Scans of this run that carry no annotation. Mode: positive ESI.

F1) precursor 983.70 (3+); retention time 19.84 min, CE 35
897.41  47.05
903.03  64.36
942.79  37.72
945.05  39.14
946.36  66.99
952.16  85.89
953.38  53.27
958.03  93.75
959.56  58.50
961.69  80.08
962.40  69.29
965.28  100.00
1281.74  38.57
1290.35  69.82

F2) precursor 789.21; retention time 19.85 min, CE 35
318.19  13.51
333.05  100.00
375.04  15.55
465.08  11.13
495.12  7.96
627.04  6.79
656.81  7.40

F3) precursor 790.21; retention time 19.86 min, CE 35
318.11  17.00
333.12  100.00
334.11  20.02
375.09  5.22
465.02  5.57
494.98  7.34
656.82  8.86

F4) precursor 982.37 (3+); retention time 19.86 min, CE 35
902.80  51.07
942.25  33.25
945.85  55.32
948.25  34.52
951.55  39.33
952.34  39.84
955.86  31.93
957.13  34.30
957.76  100.00
959.08  37.87
961.34  46.19
965.04  68.95
1289.60  56.05
1391.63  37.48

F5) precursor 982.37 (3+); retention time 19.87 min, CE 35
902.76  76.86
921.70  62.26
938.70  44.82
942.44  41.28
945.83  80.32
947.75  49.29
951.54  90.38
957.38  91.85
958.93  43.36
961.41  72.02
964.90  100.00
1281.04  43.82
1289.53  90.38
1391.21  41.26

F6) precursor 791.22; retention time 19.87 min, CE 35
322.97  21.20
333.62  21.96
334.37  100.00
335.28  29.00
369.06  52.93
496.09  25.83
624.05  71.34
629.00  19.02
675.14  32.50
689.84  64.31
748.02  66.16
767.14  21.31
770.04  45.73
771.02  38.48

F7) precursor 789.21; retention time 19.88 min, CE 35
318.05  18.75
333.02  100.00
375.04  10.44
465.13  11.13
477.09  4.54
494.94  8.70
626.96  5.39
656.80  6.16

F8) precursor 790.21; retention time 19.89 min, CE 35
318.11  16.16
319.11  4.99
333.07  100.00
334.04  33.69
375.03  5.32
465.11  4.30
495.05  7.09
656.83  7.10
657.83  4.32

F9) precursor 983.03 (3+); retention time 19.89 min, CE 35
897.02  50.68
902.77  61.04
945.70  71.29
948.25  48.78
951.65  81.79
952.95  34.57
957.69  98.44
961.57  61.28
964.50  51.07
965.27  100.00
967.33  40.16
1272.14  34.25
1280.75  31.37
1289.66  53.17

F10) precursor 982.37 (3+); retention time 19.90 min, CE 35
902.58  43.55
921.91  66.31
928.15  36.82
944.22  36.67
951.44  43.14
957.37  42.80
958.58  51.71
961.33  100.00
964.13  69.53
964.88  53.52
1281.09  38.16
1289.41  63.62
1390.52  35.08
1391.60  42.82

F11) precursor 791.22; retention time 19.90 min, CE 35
300.09  12.21
318.07  30.66
319.23  10.87
333.22  100.00
334.12  32.96
335.09  41.06
375.09  38.77
453.26  12.87
467.23  30.74
477.22  7.64
495.10  12.63
496.00  18.57
622.48  13.75
662.31  7.93

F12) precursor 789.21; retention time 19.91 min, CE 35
318.07  17.30
333.06  100.00
375.09  5.62
465.07  6.73
495.10  8.18
627.01  5.23
656.75  6.71

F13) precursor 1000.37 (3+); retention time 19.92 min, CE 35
915.10  17.69
920.76  21.63
939.94  18.60
942.00  15.59
946.22  30.62
951.78  19.64
960.65  17.94
963.85  50.73
969.84  63.28
975.55  100.00
979.87  43.21
983.08  39.60
1316.39  40.99
1418.79  31.69

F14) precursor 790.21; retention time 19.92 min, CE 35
318.05  10.35
333.09  66.46
334.11  100.00
345.99  9.72
465.51  11.99
466.23  12.50
526.02  5.67
537.02  8.76
552.98  11.63
561.26  4.70
628.13  12.13
710.41  5.69
756.58  15.09
770.62  18.75

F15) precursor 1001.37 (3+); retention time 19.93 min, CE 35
915.20  46.02
921.10  48.85
946.28  55.08
960.70  39.72
963.95  85.99
966.39  38.35
969.61  42.63
970.30  61.57
975.43  100.00
976.16  80.52
979.60  44.85
983.29  59.96
985.30  34.64
1316.65  42.26

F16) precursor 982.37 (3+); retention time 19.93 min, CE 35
891.38  20.06
921.24  31.59
942.23  20.94
945.92  26.66
948.11  23.74
951.68  46.41
957.42  100.00
958.96  27.78
961.45  60.21
964.72  80.71
1280.88  47.27
1289.57  70.07
1391.23  18.88
1399.65  21.72

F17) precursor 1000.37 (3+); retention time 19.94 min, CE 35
914.99  23.23
920.78  25.07
946.62  19.52
951.63  19.87
960.81  49.07
963.83  21.83
966.32  20.18
969.66  60.55
975.68  100.00
979.33  21.47
979.96  65.28
983.00  35.62
985.36  22.27
1316.58  23.88

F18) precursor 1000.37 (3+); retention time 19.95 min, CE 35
895.89  19.21
914.53  25.24
920.81  31.42
940.14  28.17
941.80  21.56
951.25  38.84
963.74  41.70
966.11  35.99
969.54  90.97
975.32  100.00
979.49  79.15
982.71  35.96
1316.54  71.63
1409.94  23.54

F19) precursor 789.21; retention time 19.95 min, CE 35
318.13  14.60
333.04  100.00
375.09  8.12
465.17  6.08
495.12  6.43
656.92  8.93

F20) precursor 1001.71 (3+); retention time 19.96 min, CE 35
921.35  53.81
940.52  46.97
946.44  30.08
960.77  35.21
964.31  63.77
966.62  31.10
969.72  50.44
970.39  73.93
975.77  100.00
976.52  63.82
979.98  77.69
983.34  71.09
1317.58  43.43
1419.63  41.67

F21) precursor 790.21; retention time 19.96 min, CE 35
319.03  16.10
333.20  100.00
334.09  67.82
356.17  9.15
376.02  28.47
465.34  24.74
478.44  13.44
508.37  8.91
628.04  20.06
720.44  10.88
737.05  8.74
744.07  33.15
773.22  23.06
775.09  12.34

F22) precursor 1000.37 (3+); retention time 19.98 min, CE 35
920.90  34.94
940.24  37.67
957.17  50.49
958.12  36.55
960.36  35.40
963.88  76.46
966.18  63.13
969.65  98.63
975.39  100.00
979.11  46.04
979.95  74.95
982.73  50.15
1316.54  50.63
1418.70  51.32

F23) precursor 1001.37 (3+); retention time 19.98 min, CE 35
915.53  29.10
920.85  38.53
940.86  26.78
946.18  51.27
963.80  63.04
970.25  77.25
975.63  100.00
976.49  62.60
979.64  34.25
980.40  40.87
982.72  28.71
983.48  63.62
1316.35  27.32
1317.18  30.49

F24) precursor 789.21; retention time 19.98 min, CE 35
318.10  14.10
333.10  100.00
375.10  7.28
465.09  4.33
494.91  9.73
656.84  8.00

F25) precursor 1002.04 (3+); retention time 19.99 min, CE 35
921.86  35.67
946.65  20.76
961.33  20.94
964.89  40.09
966.87  22.90
970.48  30.00
976.45  100.00
977.37  23.22
980.28  43.07
984.03  43.26
986.22  19.18
1308.98  18.69
1318.01  38.67
1420.06  24.13

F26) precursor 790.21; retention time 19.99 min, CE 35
318.38  10.79
319.16  10.74
333.06  84.72
334.19  100.00
376.22  16.99
466.18  16.86
470.41  16.43
533.26  21.31
628.23  35.40
736.92  33.47
743.52  22.78
744.54  33.08
753.85  16.31
772.06  14.20

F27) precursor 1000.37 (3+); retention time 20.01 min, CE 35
940.21  26.37
946.29  35.67
960.41  30.00
963.73  77.10
969.10  34.77
969.78  77.29
973.60  33.45
975.61  100.00
979.38  83.59
982.97  48.66
1308.24  26.46
1316.53  49.66
1380.65  27.32
1418.56  32.91

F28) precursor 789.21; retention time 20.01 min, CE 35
317.08  4.90
318.15  16.89
333.14  100.00
375.19  4.38
495.05  7.23
656.71  6.67

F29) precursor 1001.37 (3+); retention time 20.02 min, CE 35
920.68  34.25
921.37  41.50
946.21  41.43
960.76  52.88
963.19  33.64
964.26  69.53
969.96  100.00
975.32  71.24
976.08  75.39
979.61  39.60
982.61  40.38
983.43  56.49
1316.69  45.95
1419.04  31.88

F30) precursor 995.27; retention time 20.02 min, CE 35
333.10  80.47
339.11  32.47
495.05  23.90
500.89  100.00
766.67  19.84
832.56  25.78
848.02  21.08
892.62  20.43
895.24  18.33
912.85  52.25
952.37  19.80
955.33  27.73
958.84  31.37
977.35  25.56

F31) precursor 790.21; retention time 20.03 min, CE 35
230.05  11.97
319.25  13.34
333.10  100.00
334.28  77.49
375.21  15.56
376.08  35.08
465.51  29.49
495.54  32.89
658.09  29.25
680.90  21.13
689.50  11.78
723.80  17.94
744.35  46.90
767.35  26.37

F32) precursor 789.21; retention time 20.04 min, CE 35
318.12  17.07
333.16  100.00
375.23  6.54
477.16  5.76
495.07  8.47
656.79  6.41

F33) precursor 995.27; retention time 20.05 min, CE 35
317.96  23.24
333.08  100.00
339.03  18.64
500.97  48.63
722.58  16.28
766.29  12.61
781.54  9.88
862.01  14.81
863.60  13.76
909.24  12.85
936.96  17.25
952.09  25.15
956.55  14.71
966.34  22.02

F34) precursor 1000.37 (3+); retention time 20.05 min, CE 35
921.01  44.85
940.45  29.52
946.07  28.96
960.69  46.95
966.23  33.81
969.72  81.45
975.43  100.00
976.20  38.35
977.26  32.10
979.45  56.79
983.13  28.83
985.42  27.42
1316.50  35.94
1418.47  26.95

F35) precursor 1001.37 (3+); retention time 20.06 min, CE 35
921.08  40.87
940.78  30.18
956.85  34.52
960.47  31.76
964.19  54.98
966.48  36.16
969.86  75.73
975.35  41.46
976.00  100.00
979.99  62.70
983.62  39.65
985.42  29.64
1316.59  46.39
1317.41  28.34

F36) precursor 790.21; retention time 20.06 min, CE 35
319.07  18.80
333.08  100.00
334.01  47.92
374.87  10.08
466.20  12.46
474.19  7.17
645.27  5.47
657.65  9.11
683.26  5.84
701.98  7.97
724.80  10.85
732.39  7.73
735.81  13.20
772.24  13.37

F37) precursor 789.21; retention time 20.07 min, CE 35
318.06  17.14
333.14  100.00
465.14  8.90
494.75  5.76

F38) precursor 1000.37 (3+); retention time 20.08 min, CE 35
921.02  61.18
946.00  37.67
960.52  48.12
963.86  36.79
966.04  26.05
969.75  91.65
973.85  25.81
975.41  98.29
979.46  100.00
983.10  53.96
985.28  21.81
1308.27  24.95
1316.57  36.16
1418.37  30.52

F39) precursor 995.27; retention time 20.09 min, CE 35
318.22  24.17
333.09  59.86
442.18  22.90
500.94  22.25
833.13  18.48
935.08  35.84
940.78  37.01
948.08  41.55
949.64  71.68
950.35  96.73
961.11  100.00
973.09  18.74
976.37  17.15
977.07  20.74

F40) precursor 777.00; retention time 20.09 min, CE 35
606.84  100.00
607.71  22.00
682.28  42.41
713.54  27.10
736.75  22.35
743.50  23.91
752.28  58.50
753.51  23.00
759.91  31.69

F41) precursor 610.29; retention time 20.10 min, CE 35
195.09  16.86
236.22  8.60
365.21  14.31
366.30  5.79
368.22  11.61
397.22  93.12
398.28  23.44
436.06  12.61
448.16  100.00
449.25  24.95
577.25  21.57
578.31  9.05

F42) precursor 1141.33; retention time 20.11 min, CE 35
1082.45  100.00
1083.56  50.88
1122.55  38.94
1123.59  26.86

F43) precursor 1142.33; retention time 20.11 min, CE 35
1012.58  4.70
1055.53  8.23
1082.32  4.05
1083.54  100.00
1084.65  23.40
1123.53  37.60
1124.58  12.54

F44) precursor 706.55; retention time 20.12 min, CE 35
606.99  100.00
611.83  32.42
658.09  55.52
661.11  46.80
680.44  28.64
682.18  26.07
686.91  26.22

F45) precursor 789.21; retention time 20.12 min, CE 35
318.12  17.29
333.17  100.00
375.21  11.12
465.19  4.68
495.13  5.45
656.70  5.04
753.68  5.26

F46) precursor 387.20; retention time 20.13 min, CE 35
119.21  11.61
149.14  16.32
151.14  13.24
207.16  100.00
224.77  27.91
284.46  11.10
312.81  15.39
314.36  11.07
326.59  21.68
339.17  16.20
342.18  14.72
345.17  21.91
369.22  52.25
373.04  10.91

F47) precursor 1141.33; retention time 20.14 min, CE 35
1011.39  4.97
1082.43  100.00
1083.49  47.85
1122.56  43.26
1123.56  16.94

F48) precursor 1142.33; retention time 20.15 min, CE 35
1055.58  6.40
1082.64  11.85
1083.58  100.00
1084.59  32.06
1123.54  38.72
1124.61  10.44

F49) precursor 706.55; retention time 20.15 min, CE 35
601.16  47.79
606.69  68.51
607.34  76.22
612.13  40.37
656.05  52.18
658.29  78.83
663.06  45.32
666.32  57.13
682.20  100.00
683.30  85.00
684.29  45.45
686.68  63.51
689.20  84.57

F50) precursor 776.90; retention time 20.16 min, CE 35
396.31  30.10
606.96  100.00
680.66  29.91
682.16  46.04
702.91  32.28
719.05  28.74
721.38  40.94
746.18  39.45
748.52  61.47
752.28  46.46
760.09  47.49

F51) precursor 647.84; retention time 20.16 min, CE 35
396.34  33.70
511.92  36.11
606.93  100.00
611.96  77.86
632.28  33.11

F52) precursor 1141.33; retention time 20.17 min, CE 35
1011.50  7.39
1054.34  5.09
1081.57  8.42
1082.48  100.00
1083.55  36.23
1122.55  30.57
1123.51  17.02

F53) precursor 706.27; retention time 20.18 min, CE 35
396.55  25.45
593.64  26.54
606.85  100.00
607.58  34.85
654.71  27.61
658.32  29.38
680.55  49.14
684.11  63.94
690.88  27.84

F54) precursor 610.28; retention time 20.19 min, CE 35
195.13  16.65
236.17  9.21
365.25  14.60
366.24  5.26
368.20  9.85
397.22  94.68
398.23  22.99
436.13  14.66
448.22  100.00
449.23  22.53
577.25  24.32
578.24  7.25

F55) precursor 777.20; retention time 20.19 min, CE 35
606.95  89.25
607.78  41.89
645.54  45.32
682.49  47.27
718.91  83.09
724.93  38.18
739.90  44.94
743.74  63.63
745.17  44.86
746.19  47.44
752.10  100.00
760.24  85.01
762.44  46.28

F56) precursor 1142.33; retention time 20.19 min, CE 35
1055.69  4.54
1083.40  100.00
1084.49  24.07
1123.49  31.96
1124.38  8.21

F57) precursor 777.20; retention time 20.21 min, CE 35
606.87  100.00
681.71  27.71
686.23  25.95
736.97  29.05
737.83  24.28
739.61  23.57
748.23  64.26
751.85  33.45
752.49  36.35
755.82  64.11
758.35  26.27
759.65  51.51
760.52  32.10

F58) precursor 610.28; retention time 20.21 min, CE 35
195.08  17.86
236.18  8.35
365.19  13.72
366.23  5.01
368.16  10.67
397.23  91.50
398.24  23.56
436.06  13.39
448.15  100.00
449.18  23.60
577.25  25.10
578.24  8.83

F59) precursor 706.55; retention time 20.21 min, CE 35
606.78  81.94
607.42  97.63
611.78  60.44
658.15  100.00
661.23  57.36
675.07  41.92
682.17  80.40
683.33  39.76
684.37  57.15

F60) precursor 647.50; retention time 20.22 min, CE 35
396.37  46.31
585.16  52.15
606.73  100.00
607.52  48.64
621.99  65.45
632.06  75.55

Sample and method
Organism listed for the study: Spinacia oleracea
Instrument: LTQ-FT (Thermo Fisher Scientific)
Sample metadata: cultivar: Nihon; organism: Spinacia oleracea; treatment: normal film; tissue: leaf
Repository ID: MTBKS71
